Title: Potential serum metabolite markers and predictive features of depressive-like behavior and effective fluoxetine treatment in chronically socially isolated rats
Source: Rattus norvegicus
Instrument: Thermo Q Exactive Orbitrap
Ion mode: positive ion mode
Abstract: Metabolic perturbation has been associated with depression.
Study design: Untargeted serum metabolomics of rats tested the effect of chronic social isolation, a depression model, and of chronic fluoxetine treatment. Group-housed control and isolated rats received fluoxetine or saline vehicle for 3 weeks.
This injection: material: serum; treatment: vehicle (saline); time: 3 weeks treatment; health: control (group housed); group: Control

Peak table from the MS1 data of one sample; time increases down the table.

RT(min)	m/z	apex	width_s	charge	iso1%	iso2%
27.32	118.0861	9.3e5	37	-	-	-
27.32	123.0853	7.4e5	74	-	-	-
27.32	84.0573	6.3e5	64	-	-	-
27.32	84.0806	5.7e5	24	-	-	-
27.32	123.0551	3.7e5	115	-	-	-
27.32	130.0861	3.1e5	27	-	-	-
27.32	130.1588	3.0e5	14	-	-	-
27.32	82.0481	3.0e5	27	-	-	-
27.32	83.0521	1.0e5	60	-	-	-
27.32	61.0286	7.6e4	112	-	-	-
27.32	87.0997	2.5e4	71	-	-	-
27.38	192.9441	2.0e4	114	-	-	-
27.44	83.0801	4.2e4	24	-	-	-
27.44	91.0583	2.2e4	34	-	-	-
27.49	132.1019	6.9e5	17	-	-	-
27.49	130.1589	2.7e5	61	-	-	-
27.49	67.0417	2.1e5	24	-	-	-
27.49	72.0808	1.7e5	162	-	-	-
27.49	60.0558	1.7e5	78	-	-	-
27.49	76.0393	5.1e4	101	-	-	-
27.55	60.0446	6.7e5	44	-	-	-
27.55	88.0392	4.5e5	47	-	-	-
27.55	83.0396	6.3e4	37	-	-	-
27.55	83.0803	5.1e4	51	-	-	-
27.55	82.0527	4.5e4	372	-	-	-
27.55	100.0722	3.9e4	170	-	-	-
27.55	101.0726	2.4e4	115	-	-	-
27.55	191.9617	2.3e4	108	-	-	-
27.60	132.1017	7.3e5	20	-	-	-
27.66	116.0704	4.9e5	61	-	-	-
27.66	165.9252	2.5e4	155	-	-	-
27.72	83.0577	7.6e5	71	-	-	-
27.72	81.0424	5.3e4	199	-	-	-
27.72	105.0445	2.0e4	47	-	-	-
27.83	64.0160	3.5e5	31	-	-	-
28.00	144.9820	1.5e6	179	-	-	-
28.00	74.0964	7.6e5	20	-	-	-
28.00	84.0806	7.2e5	41	-	-	-
28.00	146.9801	6.8e5	209	-	-	-
28.00	116.0705	5.3e5	30	-	-	-
28.00	64.0159	4.7e5	81	-	-	-
28.00	130.0861	3.7e5	122	-	-	-
28.00	108.0680	3.6e5	199	-	-	-
28.00	96.0573	3.9e4	84	-	-	-
28.00	133.0632	3.6e4	88	-	-	-
28.00	92.0368	3.5e4	57	-	-	-
28.05	118.0861	9.7e5	133	-	-	-
28.05	132.1017	7.2e5	102	-	-	-
28.05	95.0561	2.3e4	199	-	-	-
28.11	61.0398	1.0e6	20	-	-	-
28.11	102.0912	2.4e5	387	-	-	-
28.17	88.0392	5.6e5	24	-	-	-
28.17	83.0810	7.3e4	47	-	-	-
28.17	83.0451	3.8e4	37	-	-	-
28.17	810.5983	3.5e4	17	1	47	-
28.17	141.1020	3.1e4	20	-	-	-
28.22	84.0573	8.4e5	54	-	-	-
28.22	105.0422	4.8e5	61	-	-	-
28.22	82.0480	2.9e5	13	-	-	-
28.28	74.0964	6.1e5	44	-	-	-
28.28	83.0099	2.4e4	34	-	-	-
28.34	84.0806	8.0e5	20	-	-	-
28.34	83.0501	1.1e5	17	-	-	-
28.34	83.0489	6.8e4	30	-	-	-
28.34	130.5332	3.8e4	75	-	-	-
28.34	111.0201	3.3e4	41	-	-	-
28.34	242.0751	3.2e4	88	-	-	-
28.34	205.0168	2.2e4	112	-	-	-
28.34	420.3309	2.1e4	57	-	-	-
28.39	110.5216	3.3e4	44	-	-	-
28.50	60.0446	1.3e6	54	-	-	-
28.56	110.0199	3.7e5	95	-	-	-
28.56	83.0522	1.2e5	71	-	-	-
28.56	759.5698	2.5e4	109	-	-	-
28.56	241.0012	2.5e4	91	-	-	-
28.56	105.9533	2.3e4	162	-	-	-
28.56	83.0339	2.2e4	37	-	-	-
28.56	282.2784	2.1e4	82	-	-	-
28.56	447.3454	1.9e4	102	-	-	-
28.62	109.0223	2.5e4	78	-	-	-
28.62	191.9618	2.1e4	85	-	-	-
28.67	369.3541	2.7e4	120	-	-	-
28.67	129.1384	1.9e4	82	-	-	-
28.73	84.0806	7.8e5	24	-	-	-
28.73	88.0392	6.1e5	31	-	-	-
28.73	67.0417	2.2e5	65	-	-	-
28.73	84.0660	1.1e5	24	-	-	-
28.73	83.0802	9.4e4	41	-	-	-
28.73	83.0393	7.5e4	27	-	-	-
28.73	85.0605	4.7e4	171	-	-	-
28.73	215.9795	3.8e4	130	-	-	-
28.73	199.9750	3.3e4	92	-	-	-
28.73	145.0493	3.1e4	99	-	-	-
28.73	133.0632	2.8e4	34	-	-	-
28.73	232.9884	2.1e4	125	-	-	-
28.79	109.5214	2.4e4	95	-	-	-
28.84	83.0680	1.3e5	14	-	-	-
28.84	124.0887	3.5e4	41	-	-	-
28.84	97.0759	1.9e4	17	-	-	-
28.90	61.0398	1.1e6	99	1	2	-
28.90	84.0806	7.6e5	20	-	-	-
28.90	342.3359	4.3e5	68	1	27	-
28.90	366.3359	2.8e5	37	1	20	-
28.90	370.3672	2.4e5	37	1	23	-
28.90	390.3359	1.3e5	74	1	31	-
28.90	131.5334	3.8e4	74	-	-	-
28.90	110.5216	2.7e4	54	-	-	-
28.96	60.0446	1.3e6	51	1	4	2
28.96	84.0573	8.4e5	45	-	-	-
28.96	101.0708	1.6e5	116	-	-	-
28.96	758.5661	4.0e4	81	-	-	-
28.96	89.0425	2.6e4	112	-	-	-
28.96	786.5977	2.5e4	81	-	-	-
29.01	102.0660	2.1e5	164	-	-	-
29.01	213.9826	1.2e5	126	-	-	-
29.01	174.9531	2.7e4	116	-	-	-
29.01	235.0895	2.1e4	47	-	-	-
29.01	226.1644	2.1e4	27	-	-	-
29.13	88.0392	4.5e5	14	-	-	-
29.13	83.0654	1.0e5	31	-	-	-
29.18	172.9561	8.5e4	130	-	-	-
29.18	782.5657	2.2e4	150	1	51	-
29.24	83.0629	6.1e5	56	-	-	-
29.24	83.0801	9.4e4	21	-	-	-
29.24	94.0651	3.2e4	120	-	-	-
29.35	83.0710	7.1e4	24	-	-	-
29.35	230.9146	2.2e4	137	-	-	-
29.41	104.1069	1.7e6	28	-	-	-
29.41	88.0392	5.4e5	17	-	-	-
29.41	74.0964	4.0e5	45	-	-	-
29.47	72.0808	1.4e5	59	-	-	-
29.47	124.0887	2.4e4	31	-	-	-
29.53	83.0677	1.4e5	21	-	-	-
29.53	368.3516	9.8e4	45	-	-	-
29.59	118.1225	8.4e4	79	-	-	-
29.64	83.0749	2.3e4	14	-	-	-
29.64	186.9299	1.9e4	48	-	-	-
29.82	83.0695	1.1e5	49	-	-	-
29.94	100.0788	2.0e4	53	-	-	-
29.99	88.0392	5.7e5	42	-	-	-
29.99	130.0861	3.6e5	32	-	-	-
30.05	108.0680	3.6e5	60	-	-	-
30.05	83.0802	4.7e4	32	-	-	-
30.05	124.0886	2.2e4	21	-	-	-
30.23	84.0578	3.8e5	21	-	-	-
30.29	61.0398	5.4e5	14	-	-	-
30.29	64.0160	2.0e5	49	-	-	-
30.41	104.1068	8.8e5	25	-	-	-
30.41	118.0861	7.2e5	81	-	-	-
30.41	74.0964	4.1e5	49	-	-	-
30.41	84.0660	5.6e4	28	-	-	-
30.41	124.0886	2.2e4	53	-	-	-
30.52	61.0398	4.6e5	35	-	-	-
30.58	101.0789	1.7e5	110	-	-	-
30.58	72.0808	1.4e5	138	-	-	-
30.64	104.1069	7.5e5	39	-	-	-
30.70	83.0678	7.6e4	25	-	-	-
30.70	133.0632	2.1e4	46	-	-	-
30.76	81.0473	4.5e4	71	-	-	-
30.88	130.0861	4.0e5	85	-	-	-
30.88	84.0572	4.0e5	14	-	-	-
30.94	108.0680	3.5e5	21	-	-	-
30.94	83.0685	6.0e4	50	-	-	-
31.00	83.0802	4.0e4	25	-	-	-
31.06	74.0964	3.2e5	18	-	-	-
31.18	84.0573	4.4e5	82	-	-	-
31.23	81.0422	4.1e4	28	-	-	-
31.41	104.1068	8.9e5	18	-	-	-
31.41	83.0683	4.7e4	50	-	-	-
31.47	118.0861	6.3e5	28	-	-	-
31.47	88.0392	6.1e5	110	-	-	-
31.47	60.0446	4.2e5	39	-	-	-
31.47	130.1589	1.4e5	117	-	-	-
31.47	83.0518	7.0e4	32	-	-	-
31.65	83.0686	7.5e4	21	-	-	-
31.71	130.0861	3.5e5	32	-	-	-
31.71	67.0417	1.2e5	50	-	-	-
31.77	144.9820	1.4e6	210	-	-	-
31.77	118.0861	6.2e5	18	-	-	-
31.77	146.9801	5.9e5	152	-	-	-
31.77	343.3394	8.4e4	32	1	13	-
31.77	118.1225	8.1e4	53	-	-	-
31.77	367.3395	4.8e4	46	-	-	-
31.77	83.0804	4.1e4	50	-	-	-
31.77	391.3392	3.2e4	32	-	-	-
31.83	104.1068	7.0e5	32	-	-	-
32.00	88.0392	5.7e5	35	-	-	-
32.00	83.0579	3.8e5	64	-	-	-
32.00	83.0519	6.6e4	43	-	-	-
32.00	100.0721	2.0e4	121	-	-	-
32.06	108.0680	3.2e5	35	-	-	-
32.06	83.0666	4.9e4	18	-	-	-
32.06	83.0401	4.7e4	43	-	-	-
32.06	133.0632	1.9e4	46	-	-	-
32.24	82.0480	2.3e5	25	-	-	-
32.42	104.1068	4.9e5	21	-	-	-
32.48	74.0964	3.5e5	85	-	-	-
32.59	61.0398	6.0e5	28	-	-	-
32.59	60.0446	5.8e5	46	-	-	-
32.59	64.0159	3.2e5	21	-	-	-
32.59	72.0808	1.8e5	43	-	-	-
32.59	67.0417	1.7e5	60	-	-	-
32.59	156.0419	3.3e4	11	-	-	-
32.65	83.0687	7.4e4	21	-	-	-
32.65	83.0512	5.6e4	18	-	-	-
32.71	61.0399	4.2e5	21	-	-	-
